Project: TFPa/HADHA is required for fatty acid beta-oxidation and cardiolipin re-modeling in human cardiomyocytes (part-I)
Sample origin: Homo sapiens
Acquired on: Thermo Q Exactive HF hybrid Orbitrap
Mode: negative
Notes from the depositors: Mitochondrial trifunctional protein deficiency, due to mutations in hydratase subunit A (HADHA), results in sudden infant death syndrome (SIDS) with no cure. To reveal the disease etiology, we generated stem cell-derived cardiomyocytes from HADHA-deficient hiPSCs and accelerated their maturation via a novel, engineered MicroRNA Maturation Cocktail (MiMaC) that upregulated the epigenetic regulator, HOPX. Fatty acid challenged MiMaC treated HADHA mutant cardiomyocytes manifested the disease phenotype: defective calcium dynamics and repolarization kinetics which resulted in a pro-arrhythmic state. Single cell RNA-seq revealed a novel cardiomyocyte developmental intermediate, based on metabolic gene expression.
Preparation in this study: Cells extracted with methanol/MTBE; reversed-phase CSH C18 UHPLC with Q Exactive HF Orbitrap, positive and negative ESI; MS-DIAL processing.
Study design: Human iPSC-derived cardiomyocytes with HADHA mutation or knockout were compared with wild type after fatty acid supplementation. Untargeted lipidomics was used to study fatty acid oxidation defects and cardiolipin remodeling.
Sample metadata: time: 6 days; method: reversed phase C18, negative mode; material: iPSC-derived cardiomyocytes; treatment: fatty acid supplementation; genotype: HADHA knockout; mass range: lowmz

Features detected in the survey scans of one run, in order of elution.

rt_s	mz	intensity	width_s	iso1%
46	119.9458	4.3e5	3	-
46	116.9713	2.4e5	9	-
46	121.9428	1.5e5	8	-
47	143.9904	1.7e5	8	-
47	117.0446	1.4e5	26	-
47	143.9145	6.7e5	9	-
48	246.9812	1.5e5	8	-
48	100.9324	8.6e5	4	-
48	212.0153	5.1e5	6	-
49	117.9275	1.6e5	10	-
49	498.3440	7.4e5	4	29
49	295.2278	5.7e5	3	18
49	484.3283	1.8e5	3	19
49	162.8382	1.4e5	13	-
50	399.2501	1.4e5	7	23
50	325.1843	7.8e5	5	22
51	100.9324	8.0e5	8	-
51	144.0192	1.4e5	37	-
51	108.0191	1.4e5	27	-
51	430.3176	1.8e5	4	32
52	211.2265	1.6e5	4	-
53	212.9265	1.8e5	3	-
53	352.2494	1.7e5	8	-
54	212.0933	2.3e5	19	-
54	414.3227	1.4e5	4	-
54	251.2018	1.4e5	5	-
55	545.1869	3.9e5	6	-
55	332.2362	3.5e5	8	-
55	450.2993	2.8e5	4	26
55	572.2060	2.7e5	6	39
55	542.3312	1.9e5	4	-
55	105.0446	1.6e5	18	-
55	547.1843	1.4e5	6	-
55	203.0569	1.4e5	16	-
55	556.3467	1.3e5	3	-
55	334.2334	1.2e5	6	-
55	353.2320	2.7e5	5	12
55	296.2594	1.7e5	9	-
56	141.0000	4.4e5	10	-
56	211.2288	1.9e5	7	-
56	555.2157	1.6e5	6	-
56	358.2866	1.5e5	7	-
56	199.1698	9.0e5	6	15
56	212.1334	5.7e5	4	14
56	106.0398	5.5e5	13	-
56	569.2314	3.6e5	6	-
56	343.2685	2.6e5	8	-
56	524.3594	2.0e5	5	-
56	312.2544	1.9e5	8	-
56	273.0923	1.6e5	4	-
57	212.1311	7.4e5	21	11
57	225.1856	2.0e5	6	-
58	456.3341	6.2e5	5	27
58	132.0192	5.1e5	3	6
58	375.2499	2.9e5	8	24
58	546.1903	1.6e5	4	-
58	277.2173	6.7e5	5	19
58	106.0398	5.9e5	3	-
58	442.3174	1.6e5	4	-
58	146.0349	1.4e5	18	-
59	353.2124	3.3e5	5	29
59	212.0556	2.4e5	14	-
59	480.3334	1.9e5	5	38
59	396.3118	1.5e5	4	-
59	212.0967	1.4e5	9	-
59	115.0290	1.6e5	18	-
59	558.3183	1.4e5	5	-
59	121.0395	2.6e5	77	-
59	136.0505	1.7e5	34	-
60	294.2438	8.1e5	7	23
60	134.0712	1.4e5	9	-
60	330.2207	1.4e5	6	-
60	233.1544	8.2e5	4	20
60	476.3150	4.9e5	5	35
60	480.3809	2.2e5	5	38
60	466.3650	2.1e5	5	45
60	503.3344	1.7e5	5	-
61	509.2885	9.4e5	3	26
61	340.2493	6.4e5	6	23
61	440.3381	2.2e5	4	38
61	456.3695	1.6e5	4	-
61	125.0897	1.5e5	4	-
61	582.3629	3.1e5	5	25
61	365.2308	1.6e5	5	-
61	554.3314	1.5e5	4	-
61	212.0999	1.2e5	4	-
62	568.3470	3.5e5	5	33
62	380.2513	1.3e5	4	-
62	212.0858	7.1e5	14	-
63	358.2423	1.7e5	4	-
63	379.2480	5.0e5	5	-
63	220.1188	1.5e5	4	-
63	143.0352	1.3e5	4	-
64	212.1337	5.0e5	3	-
64	221.1543	4.0e5	5	9
64	212.0180	7.0e5	13	-
64	106.0398	5.8e5	5	-
64	212.0523	1.3e5	4	-
65	225.1856	6.7e5	5	19
65	468.3332	4.3e5	4	33
65	422.3279	3.1e5	4	-
65	550.3368	1.5e5	3	19
65	564.3522	1.3e5	3	-
65	250.1448	9.0e5	4	16
65	116.9273	7.9e5	4	-
65	100.9324	7.6e5	5	-
65	251.2018	1.4e5	5	-
66	140.9999	4.2e5	4	-
66	246.9812	1.3e5	9	-
67	143.9145	5.2e5	4	-
67	146.0237	1.3e5	20	-
67	100.9324	9.4e5	4	-
67	116.9273	9.3e5	5	-
67	396.3120	2.2e5	4	16
68	456.3334	5.6e5	5	-
68	526.3751	2.6e5	8	26
68	323.2590	1.5e5	4	-
68	358.2964	1.4e5	8	18
68	212.0651	8.2e5	32	-
68	303.2330	2.4e5	11	27
69	442.3180	1.5e5	5	-
69	213.1855	2.8e5	5	-
69	457.3367	1.9e5	5	-
69	116.9713	1.6e5	9	-
69	212.9272	1.6e5	6	-
69	121.9428	1.3e5	6	-
70	119.9458	2.8e5	12	-
70	141.0002	4.5e5	4	-
70	186.1129	2.4e5	4	-
70	136.8906	1.5e5	9	-
70	162.8382	1.2e5	11	-
70	159.9746	2.1e5	14	-
71	143.9146	5.4e5	8	-
71	226.1445	2.8e5	4	-
71	210.1498	1.8e5	3	-
71	115.0753	1.5e5	8	-
71	212.0846	8.0e5	40	-
72	546.2818	8.8e5	4	23
72	522.2371	4.7e5	4	17
72	486.2602	3.4e5	3	-
72	549.2562	2.9e5	4	41
72	532.2662	2.8e5	4	-
72	628.2851	2.8e5	4	34
72	116.0694	1.8e5	4	-
72	604.2410	1.7e5	4	-
72	929.5657	1.4e5	2	28
72	117.9275	1.4e5	14	-
72	622.2686	1.3e5	4	-
72	156.9800	1.2e5	6	-
72	101.9325	1.7e5	11	-
72	211.2263	1.5e5	2	-
72	473.2827	1.3e5	4	-
72	951.5473	1.3e5	4	-
73	134.8935	3.6e5	11	-
73	554.3467	2.3e5	4	26
73	160.8411	1.3e5	11	-
74	112.9844	1.6e5	27	-
74	106.0398	5.8e5	9	-
74	277.2174	2.7e5	4	13
74	251.2017	3.5e5	5	17
75	130.0399	4.8e5	20	-
75	186.1129	3.3e5	4	-
75	305.2489	1.5e5	4	-
75	211.2278	1.6e5	3	-
75	212.9269	1.5e5	7	-
76	212.1303	7.0e5	5	-
76	165.0401	1.5e5	6	-
76	422.3279	5.7e5	5	25
76	354.3379	3.5e5	4	24
76	414.3591	3.2e5	4	27
76	114.9351	2.9e5	17	-
76	554.2894	2.5e5	3	30
76	540.3520	2.5e5	4	37
76	378.3378	2.2e5	5	15
76	220.1187	1.6e5	4	-
76	550.3367	1.5e5	5	-
76	188.0921	1.4e5	4	-
76	438.3590	1.4e5	5	-
76	128.0342	1.3e5	6	-
77	398.3277	8.2e5	4	24
77	301.1597	4.8e5	4	29
77	141.0000	4.2e5	4	-
77	356.2808	4.2e5	6	20
77	468.3332	4.0e5	5	33
77	526.3363	2.8e5	4	37
77	434.3042	1.7e5	3	-
77	158.1177	1.5e5	4	-
77	144.1020	1.5e5	4	-
77	542.3317	1.3e5	5	25
77	337.2362	1.2e5	4	-
77	212.0967	1.2e5	12	-
78	212.0152	4.8e5	5	-
78	215.9003	1.4e5	4	-
78	123.0552	1.4e5	58	-
78	133.0131	1.4e5	7	-
78	344.2806	3.5e5	5	23
78	122.0348	3.2e5	23	-
79	299.2017	3.7e5	4	11
79	212.0933	2.2e5	21	-
79	208.3535	1.3e5	6	-
